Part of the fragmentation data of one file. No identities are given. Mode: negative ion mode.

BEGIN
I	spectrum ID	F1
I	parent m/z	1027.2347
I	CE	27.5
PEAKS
x=300.027 y=100
x=433.077 y=95
x=271.025 y=49
x=301.034 y=26
x=255.029 y=22
x=447.093 y=10
x=243.029 y=8
x=434.080 y=6
x=151.003 y=6
x=272.029 y=4
END

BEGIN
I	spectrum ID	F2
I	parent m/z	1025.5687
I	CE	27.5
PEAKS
x=277.217 y=100
x=289.181 y=87
x=397.135 y=83
x=307.191 y=81
x=71.013 y=32
x=89.023 y=25
x=101.023 y=24
x=415.144 y=18
x=113.023 y=15
x=209.118 y=14
x=245.191 y=13
x=125.023 y=13
x=235.082 y=10
x=191.144 y=9
x=85.028 y=9
x=185.118 y=8
x=97.028 y=7
x=179.055 y=7
END

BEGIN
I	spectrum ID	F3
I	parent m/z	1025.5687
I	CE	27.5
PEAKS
x=289.181 y=100
x=277.217 y=93
x=307.191 y=92
x=397.135 y=65
x=71.012 y=28
x=89.023 y=23
x=101.023 y=23
x=415.146 y=21
x=245.191 y=20
x=209.117 y=16
x=113.023 y=14
x=191.143 y=10
x=125.023 y=9
x=179.056 y=9
x=235.081 y=9
x=85.028 y=9
x=163.112 y=8
x=185.117 y=8
END

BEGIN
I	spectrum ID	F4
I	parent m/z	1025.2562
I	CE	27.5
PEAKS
x=447.093 y=100
x=300.027 y=64
x=301.035 y=46
x=271.025 y=31
x=255.030 y=17
x=151.003 y=10
x=448.096 y=6
x=178.998 y=5
x=243.029 y=5
END

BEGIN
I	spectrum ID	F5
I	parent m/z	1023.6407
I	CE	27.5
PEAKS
x=277.217 y=100
x=299.201 y=92
x=209.118 y=71
x=227.128 y=12
x=253.093 y=9
x=235.082 y=8
x=278.220 y=6
x=300.205 y=6
END

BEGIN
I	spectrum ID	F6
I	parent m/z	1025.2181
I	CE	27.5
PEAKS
x=300.027 y=100
x=433.077 y=95
x=447.093 y=77
x=301.035 y=67
x=271.024 y=53
x=255.029 y=29
x=151.003 y=14
x=243.030 y=10
x=178.998 y=8
x=434.080 y=7
x=448.096 y=6
x=591.134 y=5
x=227.034 y=5
x=284.032 y=4
x=299.019 y=4
x=272.029 y=4
x=302.038 y=4
x=283.024 y=3
END

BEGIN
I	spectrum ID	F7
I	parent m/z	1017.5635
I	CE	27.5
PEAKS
x=327.217 y=100
x=309.207 y=43
x=171.102 y=24
x=397.135 y=24
x=415.145 y=20
x=291.196 y=13
x=197.118 y=12
x=211.133 y=12
x=707.349 y=10
x=71.013 y=10
x=85.028 y=9
x=89.023 y=9
x=229.144 y=8
x=101.023 y=8
x=96.959 y=8
x=328.221 y=7
x=725.359 y=6
x=113.023 y=5
END

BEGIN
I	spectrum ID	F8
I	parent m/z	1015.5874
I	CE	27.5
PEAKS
x=341.233 y=100
x=293.212 y=59
x=397.135 y=22
x=415.145 y=17
x=225.149 y=14
x=71.013 y=11
x=89.023 y=9
x=171.102 y=8
x=193.123 y=8
x=101.023 y=8
x=96.959 y=8
x=97.065 y=7
x=309.207 y=6
x=243.160 y=6
x=342.237 y=6
x=617.442 y=5
x=291.196 y=5
x=739.378 y=5
END

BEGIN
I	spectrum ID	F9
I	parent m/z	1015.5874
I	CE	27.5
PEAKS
x=341.233 y=100
x=293.212 y=59
x=397.135 y=22
x=415.145 y=17
x=225.149 y=14
x=71.013 y=11
x=89.023 y=9
x=171.102 y=8
x=193.123 y=8
x=101.023 y=8
x=96.959 y=8
x=97.065 y=7
x=309.207 y=6
x=243.160 y=6
x=342.237 y=6
x=617.442 y=5
x=291.196 y=5
x=739.378 y=5
END

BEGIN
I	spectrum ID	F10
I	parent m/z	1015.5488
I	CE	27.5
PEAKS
x=327.217 y=100
x=309.207 y=47
x=325.202 y=44
x=397.135 y=42
x=96.959 y=39
x=197.118 y=28
x=307.192 y=28
x=415.146 y=23
x=211.133 y=23
x=289.181 y=22
x=71.013 y=20
x=171.102 y=20
x=291.196 y=16
x=89.023 y=15
x=101.023 y=14
x=209.118 y=12
x=229.144 y=10
x=85.028 y=9
END

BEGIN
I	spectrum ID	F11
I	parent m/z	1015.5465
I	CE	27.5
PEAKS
x=309.207 y=100
x=289.181 y=75
x=116.927 y=68
x=197.118 y=59
x=307.191 y=58
x=397.135 y=46
x=291.197 y=45
x=71.013 y=40
x=89.023 y=33
x=101.023 y=29
x=415.145 y=27
x=209.118 y=23
x=113.023 y=19
x=341.233 y=17
x=245.191 y=16
x=96.959 y=15
x=125.023 y=14
x=293.212 y=13
END

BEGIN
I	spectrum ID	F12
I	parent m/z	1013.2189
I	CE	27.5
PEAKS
x=300.027 y=100
x=433.076 y=100
x=301.035 y=62
x=271.025 y=57
x=447.093 y=43
x=255.030 y=29
x=165.018 y=18
x=151.003 y=14
x=243.029 y=8
x=271.060 y=8
x=178.998 y=6
x=434.078 y=5
x=272.029 y=4
x=299.020 y=3
x=121.028 y=3
x=109.028 y=3
END

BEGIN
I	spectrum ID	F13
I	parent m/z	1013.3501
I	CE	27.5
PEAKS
x=447.093 y=100
x=301.035 y=66
x=300.027 y=54
x=271.025 y=22
x=151.003 y=19
x=609.145 y=19
x=403.197 y=13
x=255.029 y=11
x=178.998 y=9
x=463.088 y=7
x=448.096 y=6
x=107.013 y=4
x=121.028 y=4
x=243.030 y=3
END

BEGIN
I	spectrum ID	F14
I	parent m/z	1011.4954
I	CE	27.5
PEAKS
x=289.072 y=100
x=1011.496 y=84
x=245.082 y=29
x=109.028 y=27
x=125.023 y=24
x=203.071 y=24
x=137.023 y=22
x=123.044 y=18
x=205.050 y=16
x=161.060 y=12
x=151.039 y=11
x=97.028 y=10
x=179.034 y=9
x=187.039 y=9
x=149.023 y=8
x=165.019 y=8
x=164.011 y=7
x=188.047 y=7
END

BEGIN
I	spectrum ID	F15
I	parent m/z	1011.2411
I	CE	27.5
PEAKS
x=447.093 y=100
x=284.032 y=52
x=255.030 y=49
x=227.034 y=31
x=285.039 y=15
x=563.140 y=14
x=283.025 y=14
x=448.097 y=9
x=256.036 y=6
END

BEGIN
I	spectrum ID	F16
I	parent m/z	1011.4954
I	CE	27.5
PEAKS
x=289.072 y=100
x=1011.495 y=91
x=245.081 y=27
x=109.028 y=26
x=137.023 y=25
x=203.070 y=24
x=123.044 y=23
x=125.023 y=22
x=205.050 y=15
x=161.060 y=12
x=151.039 y=11
x=179.034 y=10
x=97.028 y=10
x=149.024 y=10
x=187.039 y=9
x=165.018 y=8
x=188.047 y=8
x=83.012 y=8
END

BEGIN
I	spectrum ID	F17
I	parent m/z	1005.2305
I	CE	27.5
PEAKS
x=169.013 y=100
x=125.023 y=67
x=441.082 y=51
x=289.072 y=40
x=109.028 y=8
x=245.081 y=8
x=137.023 y=7
x=203.071 y=5
x=271.061 y=5
x=151.039 y=5
x=193.013 y=5
x=123.044 y=4
x=205.050 y=3
x=442.086 y=3
END

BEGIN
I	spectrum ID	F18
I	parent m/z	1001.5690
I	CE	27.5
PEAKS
x=327.217 y=100
x=293.212 y=50
x=397.135 y=27
x=415.146 y=21
x=171.102 y=16
x=211.133 y=15
x=71.012 y=13
x=229.144 y=10
x=101.023 y=9
x=89.023 y=9
x=96.959 y=9
x=309.207 y=9
x=707.349 y=7
x=85.028 y=7
x=725.359 y=5
x=291.196 y=5
x=195.138 y=5
x=328.221 y=5
END

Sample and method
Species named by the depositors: Cheniella glauca
Acquired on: Q Exactive
Study: Reference metabolome of Cheniella glauca, several tissues, redundant spectra removed
